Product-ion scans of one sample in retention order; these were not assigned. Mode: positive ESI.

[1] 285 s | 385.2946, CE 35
385.2944 / 999
324.3270 / 148
266.8932 / 103
316.8710 / 101
278.7305 / 73
346.7107 / 72
69.8773 / 66
151.9539 / 63

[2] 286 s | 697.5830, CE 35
638.4529 / 999
514.4590 / 881
359.2198 / 653
507.1025 / 398
264.9849 / 395
629.4739 / 392
168.8412 / 363
263.0302 / 362
354.9342 / 357
146.9823 / 334
192.0271 / 326
222.0637 / 324
156.8577 / 320
266.9463 / 319
227.0674 / 313
90.9510 / 303
164.1180 / 296

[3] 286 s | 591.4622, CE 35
531.3456 / 999
591.4584 / 559
335.2207 / 312
250.7576 / 285
359.3857 / 229
267.9040 / 227
159.1825 / 221
313.2928 / 216

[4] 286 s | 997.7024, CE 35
505.3736 / 999
702.6970 / 875
672.0747 / 816
438.2812 / 803
387.7045 / 784
151.9359 / 627
145.8137 / 615

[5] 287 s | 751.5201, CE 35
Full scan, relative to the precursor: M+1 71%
751.5209 / 999
691.4523 / 57
248.2132 / 14
500.8225 / 13
350.1008 / 13
654.1823 / 13
169.1787 / 12
349.0833 / 12
181.9095 / 12
128.0305 / 10
111.8727 / 10
203.7629 / 10
136.9655 / 10
102.9786 / 8
90.9477 / 6

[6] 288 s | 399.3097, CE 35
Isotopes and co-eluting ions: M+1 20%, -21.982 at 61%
399.3090 / 999
296.2951 / 15
71.0853 / 14
121.0927 / 12
241.8961 / 11
210.9554 / 11
297.1047 / 10
186.1655 / 10
273.0086 / 10

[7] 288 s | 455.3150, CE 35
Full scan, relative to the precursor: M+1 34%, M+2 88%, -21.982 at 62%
455.3145 / 999
445.4855 / 71
258.8802 / 66
326.9461 / 64
355.6803 / 64
330.8467 / 63
160.8842 / 62
263.7482 / 62
129.0612 / 61
389.3113 / 60
80.9318 / 59
105.9047 / 56
145.1155 / 56
139.9004 / 55
133.0729 / 53

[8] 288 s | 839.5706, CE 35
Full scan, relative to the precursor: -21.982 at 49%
839.5721 / 999
401.3423 / 28
368.2029 / 26
441.8613 / 25
746.4244 / 25
256.2298 / 24
314.0109 / 20
246.7590 / 20
208.1462 / 19
231.8646 / 19
147.9930 / 18
150.1897 / 15
107.0960 / 13
89.9315 / 10

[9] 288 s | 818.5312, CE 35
818.5258 / 999
466.0858 / 22
133.0859 / 22
755.2449 / 21
90.9493 / 21
420.2751 / 18
90.9466 / 17
89.0595 / 16
119.9676 / 14
112.1433 / 12
111.8527 / 11

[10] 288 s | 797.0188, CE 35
797.0178 / 999
227.2002 / 27
605.7346 / 22
784.2824 / 21
741.7599 / 20
269.8277 / 18
225.9898 / 18
260.8705 / 17
114.8755 / 13
89.0597 / 11

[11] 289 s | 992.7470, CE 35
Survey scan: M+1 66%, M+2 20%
173.4589 / 999
685.1960 / 73
482.6161 / 66
338.3574 / 65
172.3743 / 57
166.8106 / 56
134.7564 / 48
117.5502 / 46
142.7401 / 45
119.5703 / 44
100.7340 / 37

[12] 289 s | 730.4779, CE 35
730.4832 / 999
89.0604 / 65
133.0865 / 44
535.4345 / 22
137.1269 / 22
323.9939 / 21

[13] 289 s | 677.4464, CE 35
677.4457 / 999
614.4884 / 115
183.7749 / 56
537.9507 / 55
96.1072 / 52
453.0979 / 52
309.3734 / 51
79.9942 / 50
659.4685 / 50
94.0350 / 49
348.2589 / 49
314.0536 / 49
93.9512 / 48
140.0710 / 47

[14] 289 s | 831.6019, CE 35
831.6023 / 999
787.5897 / 713
379.1557 / 689
358.8655 / 629
237.0165 / 622
376.0174 / 622
490.8001 / 612
350.9732 / 585
283.0492 / 569
771.7367 / 567
282.3318 / 560
444.5237 / 543
341.1601 / 514
215.7855 / 503
110.1245 / 312

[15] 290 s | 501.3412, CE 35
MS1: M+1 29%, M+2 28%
501.3407 / 999
319.1372 / 37
98.0106 / 29
257.8659 / 26
127.1093 / 25
247.1842 / 25
165.8463 / 24
225.8018 / 21

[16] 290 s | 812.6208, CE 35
689.4451 / 999
184.0732 / 961
709.7147 / 914
250.2505 / 860
283.7320 / 831
170.9154 / 827
166.8630 / 806
177.9069 / 768
261.8713 / 752
178.1997 / 725
151.9078 / 676
131.0704 / 674
140.8960 / 583

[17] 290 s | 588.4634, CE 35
529.3646 / 999
298.9082 / 764
430.9687 / 747
104.8777 / 732
106.0718 / 731
461.0395 / 730
91.0094 / 724
327.0895 / 705

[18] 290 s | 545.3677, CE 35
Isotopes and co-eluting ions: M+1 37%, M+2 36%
545.3666 / 999
363.1628 / 27
415.2802 / 26
438.1479 / 24
477.5397 / 19
105.9145 / 19
99.9360 / 18
381.8616 / 18

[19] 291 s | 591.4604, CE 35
591.4582 / 999
578.0647 / 506
222.2413 / 400
145.9982 / 360
221.9665 / 347

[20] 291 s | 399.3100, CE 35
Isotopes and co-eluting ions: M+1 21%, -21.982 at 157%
399.3089 / 999
129.0546 / 19
374.4606 / 18
101.0596 / 18
98.0030 / 18
186.0328 / 17
201.2083 / 17
112.1340 / 17
376.3420 / 16
92.9411 / 16
86.9105 / 16

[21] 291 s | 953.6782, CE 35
953.6750 / 999
947.4799 / 48
297.2722 / 41
302.8084 / 33
133.0859 / 33
183.0587 / 33
226.9285 / 33
105.9661 / 27
119.9560 / 25
105.9628 / 24
105.0701 / 19

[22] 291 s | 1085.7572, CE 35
1085.7535 / 999
277.1164 / 41
766.6146 / 40
609.0682 / 40
277.1322 / 39
381.3654 / 37
154.9655 / 30
147.8982 / 30
134.1497 / 28
135.1769 / 23
128.1485 / 23
104.1438 / 19

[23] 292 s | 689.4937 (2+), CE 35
184.0736 / 999
691.5403 / 230
173.4621 / 165
691.4702 / 103
124.9996 / 37
1248.1071 / 28
320.4227 / 24
1227.5963 / 23
663.5151 / 22
286.8334 / 22
228.3192 / 20
133.0861 / 19
226.6472 / 19
181.4724 / 19
180.2712 / 18
164.0794 / 17
149.8393 / 16
134.1157 / 15
142.0522 / 15
137.7326 / 13

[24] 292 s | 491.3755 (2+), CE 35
493.3147 / 999
173.4591 / 556
448.3881 / 270
147.3534 / 198
147.3628 / 160
147.3726 / 121
356.8492 / 116
448.3543 / 111
147.3434 / 110
378.8405 / 93
328.8641 / 88
133.0858 / 86
529.2889 / 82
375.0527 / 78
147.3248 / 78
272.9938 / 75
347.1862 / 73
239.9812 / 71
404.7918 / 70
142.2724 / 67
185.2835 / 66
135.8982 / 65

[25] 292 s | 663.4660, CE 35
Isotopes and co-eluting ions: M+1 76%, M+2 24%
663.4696 / 999
495.2692 / 74
551.3318 / 60
439.2060 / 39
607.3959 / 38
383.1433 / 31
327.0796 / 26
624.3767 / 11
101.9047 / 10
115.0875 / 9

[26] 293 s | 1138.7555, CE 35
729.2911 / 999
219.1745 / 961
675.3536 / 895
563.2268 / 875
731.4153 / 835
843.5385 / 704
415.1748 / 560
619.2917 / 549
785.3581 / 500
671.4424 / 441
293.8137 / 438
588.8705 / 430
415.2841 / 410
341.2853 / 410
119.9171 / 280
106.0222 / 275
141.9068 / 275
115.0437 / 261
136.0106 / 256

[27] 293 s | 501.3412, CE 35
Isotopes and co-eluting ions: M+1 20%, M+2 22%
501.3404 / 999
403.4285 / 58
109.9503 / 55
415.9312 / 52
422.9486 / 52
264.2803 / 51
121.9352 / 50
300.7919 / 48
136.0506 / 48
173.1834 / 48
450.9363 / 47
173.9806 / 47

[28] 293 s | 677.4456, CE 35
677.4438 / 999
614.4847 / 197
314.3104 / 146
291.9143 / 141
150.0445 / 138
209.8823 / 134
299.8538 / 126
248.8531 / 126
172.0890 / 125
109.0578 / 121
146.8770 / 117

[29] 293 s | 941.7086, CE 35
249.7626 / 999
336.3131 / 939
594.1079 / 899
798.1141 / 891
539.5499 / 873
436.7919 / 836
360.1557 / 783
256.1366 / 765
96.9087 / 507
97.0416 / 497
115.1127 / 468

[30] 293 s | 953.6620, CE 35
953.6751 / 999
321.7682 / 117
305.9417 / 103
743.8793 / 101
133.0861 / 88
206.9109 / 88
130.0380 / 72
132.1069 / 70
100.0123 / 59
105.9492 / 59
97.0741 / 49
99.8813 / 48

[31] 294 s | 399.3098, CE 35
399.3094 / 999
101.0597 / 78
111.0444 / 56
314.1282 / 50
129.0547 / 48
368.4003 / 46
81.9870 / 45
214.8373 / 45
235.0531 / 42
99.1031 / 40
77.9531 / 39

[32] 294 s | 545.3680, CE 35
545.3666 / 999
259.9626 / 95
171.7904 / 95
117.9155 / 93
114.9557 / 87

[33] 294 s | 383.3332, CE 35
383.3318 / 999
164.9206 / 667
233.2290 / 616
174.0578 / 590
178.0385 / 579
104.9540 / 568
133.0070 / 514
365.9225 / 505

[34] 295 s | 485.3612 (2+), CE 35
485.3610 / 999
467.3504 / 159
173.4628 / 151
133.0858 / 29
710.8406 / 21
421.6194 / 18
810.2735 / 17
330.9633 / 17
359.8792 / 16
405.8210 / 16
417.4182 / 15
795.4008 / 15
550.2899 / 15
540.4792 / 15
180.3413 / 14
377.7419 / 14
170.2498 / 14
195.3921 / 14
194.7167 / 13
140.4465 / 12
164.7041 / 12
161.0696 / 11

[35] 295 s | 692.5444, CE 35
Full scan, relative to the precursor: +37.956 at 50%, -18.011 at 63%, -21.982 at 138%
173.4626 / 999
184.0735 / 643
173.4534 / 144
467.6217 / 94
167.6191 / 86
320.3328 / 85
247.6335 / 80
304.5777 / 80
148.8266 / 78
181.7628 / 77
111.3116 / 74
109.2668 / 72

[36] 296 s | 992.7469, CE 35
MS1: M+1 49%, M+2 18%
610.7265 / 999
669.1825 / 966
321.9219 / 905
232.0905 / 877
103.0782 / 637

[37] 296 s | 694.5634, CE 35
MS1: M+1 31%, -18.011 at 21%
89.0598 / 999
177.1124 / 836
555.5359 / 819
248.8990 / 815
194.9850 / 784
81.1049 / 750
242.7543 / 747
150.1608 / 724
119.1431 / 704
205.0394 / 703
156.1715 / 683

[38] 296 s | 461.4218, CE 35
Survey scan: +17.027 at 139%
71.0856 / 999
85.1014 / 717
400.2180 / 598
154.8581 / 549
438.7129 / 529
197.8878 / 491
333.1067 / 473
73.9256 / 459
124.9444 / 407

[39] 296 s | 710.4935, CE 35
647.4282 / 999
591.3656 / 652
89.0603 / 532
665.4398 / 399
700.5212 / 270
367.1128 / 259
535.3012 / 256
578.3315 / 253
423.1751 / 251
417.9641 / 241
483.7333 / 241
693.6818 / 235
647.3740 / 234
609.3047 / 229
343.0014 / 221
157.0246 / 215
320.8512 / 202

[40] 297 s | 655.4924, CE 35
655.4911 / 999
124.9160 / 57
110.0190 / 57
158.7986 / 57
155.9037 / 49

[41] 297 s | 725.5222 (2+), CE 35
173.4592 / 999
133.0860 / 742
177.1126 / 390
341.3427 / 169
769.6719 / 140
1190.0389 / 127
221.1387 / 126
998.3442 / 122
330.2013 / 120
1171.5770 / 115
825.3376 / 113
543.4412 / 111
276.5025 / 110
826.0101 / 109
229.6530 / 107
250.0264 / 104
177.1045 / 104
333.7437 / 103
134.0895 / 97
169.8665 / 84
132.0682 / 84
135.8754 / 73

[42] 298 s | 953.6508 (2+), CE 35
173.4572 / 999
173.4664 / 382
491.8432 / 235
186.8328 / 213
1130.6456 / 210
305.4436 / 203
284.5635 / 202
1050.4211 / 200
326.2846 / 192
220.1664 / 168
175.0931 / 161
181.4529 / 159
176.3955 / 159
179.3700 / 159
183.5934 / 159
161.5967 / 139

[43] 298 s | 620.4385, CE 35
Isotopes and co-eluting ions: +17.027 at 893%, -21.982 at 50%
603.4110 / 999
620.4411 / 872
89.0597 / 816
277.2169 / 602
133.0860 / 578
177.1120 / 312
491.2847 / 303
121.0650 / 292
603.1096 / 289
386.8123 / 266
593.6738 / 260
219.9040 / 252
310.1176 / 252

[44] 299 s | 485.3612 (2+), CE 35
485.3613 / 999
173.4575 / 205
467.3510 / 123
173.4664 / 58
133.0859 / 43
381.6830 / 39
363.4423 / 38
275.6313 / 34
276.4380 / 32
166.9164 / 31
242.6335 / 31
177.1118 / 31
224.3393 / 31
171.6087 / 30
169.2206 / 30
143.9071 / 29
331.6882 / 29
177.1523 / 29
113.8604 / 29
159.8934 / 28
195.7312 / 28
122.7763 / 25

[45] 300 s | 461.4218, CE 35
89.0598 / 999
124.0149 / 765
454.1710 / 751
185.8327 / 733
85.1011 / 680
289.9586 / 679
67.0728 / 637
74.0114 / 599
221.9823 / 591
336.8154 / 582

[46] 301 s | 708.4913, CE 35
663.4606 / 999
495.2709 / 954
708.5005 / 750
551.3336 / 557
607.3969 / 496
439.2073 / 415
383.1443 / 310
227.2023 / 307
133.0868 / 280
89.0603 / 266
691.4714 / 186
327.0796 / 169
233.1920 / 151
277.2177 / 146
369.3539 / 137
371.2025 / 124
177.8221 / 119
220.8976 / 118
83.0913 / 104

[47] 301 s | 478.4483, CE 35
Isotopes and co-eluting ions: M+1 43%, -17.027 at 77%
85.1012 / 999
71.0855 / 912
89.0597 / 494
419.3539 / 404
102.9076 / 381
149.0239 / 354
309.7059 / 338
341.0972 / 329
111.8474 / 298
74.9792 / 297
119.8816 / 274

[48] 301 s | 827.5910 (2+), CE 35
173.4596 / 999
184.0735 / 287
1535.3204 / 84
642.1536 / 80
409.0038 / 76
768.0278 / 76
789.1989 / 73
721.5876 / 71
777.1703 / 71
334.1493 / 70
948.9941 / 70
354.6858 / 65
147.3654 / 62
163.1214 / 58
181.0784 / 55
144.0099 / 52

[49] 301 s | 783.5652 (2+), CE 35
173.4650 / 999
173.4554 / 844
147.3609 / 584
147.3724 / 476
147.3527 / 447
147.3424 / 370
250.7626 / 285
138.1625 / 282
508.8536 / 279
197.4578 / 268
257.0521 / 260
147.3806 / 238
184.3057 / 238
188.9452 / 231
132.2427 / 229
141.8082 / 226
147.3232 / 220
148.5170 / 199
145.7785 / 196

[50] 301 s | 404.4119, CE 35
131.1706 / 999
309.8227 / 834
288.3535 / 742
275.9913 / 739
356.0532 / 700
316.7299 / 683

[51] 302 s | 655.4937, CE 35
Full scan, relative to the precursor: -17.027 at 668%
655.4913 / 999
181.8908 / 96
244.2777 / 91
586.0375 / 90
271.1680 / 86
523.4940 / 84
144.0165 / 83
208.2562 / 78
244.2485 / 78

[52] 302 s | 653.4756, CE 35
653.4766 / 999
236.0537 / 120
89.0598 / 118
251.1729 / 115
131.8600 / 112
381.7132 / 112
568.4039 / 111
214.1394 / 100

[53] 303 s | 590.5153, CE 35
316.6742 / 999
149.0430 / 895
243.2305 / 878

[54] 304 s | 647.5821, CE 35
630.5834 / 999
613.4854 / 291
277.2168 / 134
349.9555 / 93
343.3329 / 88
86.9776 / 86
375.2927 / 86
318.7210 / 86
323.2989 / 85
134.8250 / 85
152.1936 / 80
115.0922 / 78

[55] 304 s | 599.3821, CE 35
89.0598 / 999
133.0859 / 620
505.9040 / 379
421.9058 / 341
438.4522 / 308
231.1575 / 294
210.1013 / 284

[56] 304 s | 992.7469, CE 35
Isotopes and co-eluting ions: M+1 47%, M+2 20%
424.7458 / 999
893.3333 / 963
978.2394 / 962
377.9772 / 925
402.9362 / 918
234.9526 / 891
637.1943 / 886
143.1713 / 737
104.1223 / 657
121.1632 / 644
119.9569 / 574
102.8560 / 503
106.9807 / 472

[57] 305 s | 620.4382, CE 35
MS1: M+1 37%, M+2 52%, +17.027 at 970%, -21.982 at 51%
620.4410 / 999
89.0598 / 590
603.4111 / 546
133.0862 / 379
277.2165 / 309
233.1903 / 240
404.9820 / 170
294.1902 / 159
451.5080 / 157
91.1025 / 152

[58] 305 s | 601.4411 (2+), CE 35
173.4623 / 999
133.0859 / 484
585.4490 / 136
177.1125 / 134
1011.9440 / 125
515.0041 / 117
582.5391 / 114
720.8087 / 105
294.0748 / 105
1026.6221 / 105
199.1267 / 104
348.6388 / 104
117.0913 / 99
472.2995 / 99
290.5217 / 97
167.5529 / 87
267.7414 / 87
116.6077 / 72
142.0176 / 71
141.0531 / 71
118.3148 / 62
136.4983 / 62

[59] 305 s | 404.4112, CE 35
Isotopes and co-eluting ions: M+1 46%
173.4623 / 999
103.3481 / 83
64.7709 / 78
153.6593 / 78
98.2392 / 77
128.4803 / 73
298.0337 / 70
94.3814 / 69
120.2455 / 67
97.9940 / 67
91.4083 / 67
117.5659 / 66
119.9960 / 63

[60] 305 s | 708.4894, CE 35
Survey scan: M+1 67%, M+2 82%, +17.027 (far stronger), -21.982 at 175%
663.4597 / 999
495.2714 / 939
439.2074 / 511
607.3974 / 484
551.3337 / 367
227.2028 / 324
89.0603 / 297
383.1429 / 263
327.0805 / 199
691.4677 / 198
233.1917 / 138
496.2493 / 130
100.9962 / 119
98.0408 / 112
251.0555 / 111
171.8781 / 109
186.2202 / 107

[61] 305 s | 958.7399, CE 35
660.0128 / 999
620.1592 / 985
333.7279 / 952
159.1457 / 898
402.7021 / 879
244.1174 / 845
135.9652 / 623
136.0171 / 598
115.9940 / 594
110.1110 / 565

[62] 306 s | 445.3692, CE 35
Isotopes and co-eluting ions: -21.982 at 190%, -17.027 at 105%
173.4594 / 999
147.3630 / 426
147.3726 / 270
147.3529 / 264
147.3429 / 214
147.3825 / 178
428.3069 / 142
113.4377 / 130
236.2876 / 125
428.8262 / 121
147.3905 / 120
157.6635 / 117

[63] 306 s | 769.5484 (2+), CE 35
173.4644 / 999
133.0860 / 864
173.4550 / 544
177.1122 / 404
221.1393 / 264
1212.8771 / 245
769.5453 / 222
1004.6178 / 197
341.3427 / 193
1092.6700 / 159
283.1752 / 158
385.3708 / 147
1117.0482 / 143
131.0701 / 133
200.9517 / 132
830.8747 / 128
272.4893 / 125
229.6521 / 122
192.1503 / 113
173.5728 / 112
164.6047 / 105
183.5292 / 90

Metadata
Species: Homo sapiens
Mass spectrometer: Obitrap ID-X Tribrid
Method: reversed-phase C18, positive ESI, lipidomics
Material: tibial bone
Clinical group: deceased body donor
Time: 2-10 days (fresh, pre-placement)
Decomposition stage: Fresh
Dataset: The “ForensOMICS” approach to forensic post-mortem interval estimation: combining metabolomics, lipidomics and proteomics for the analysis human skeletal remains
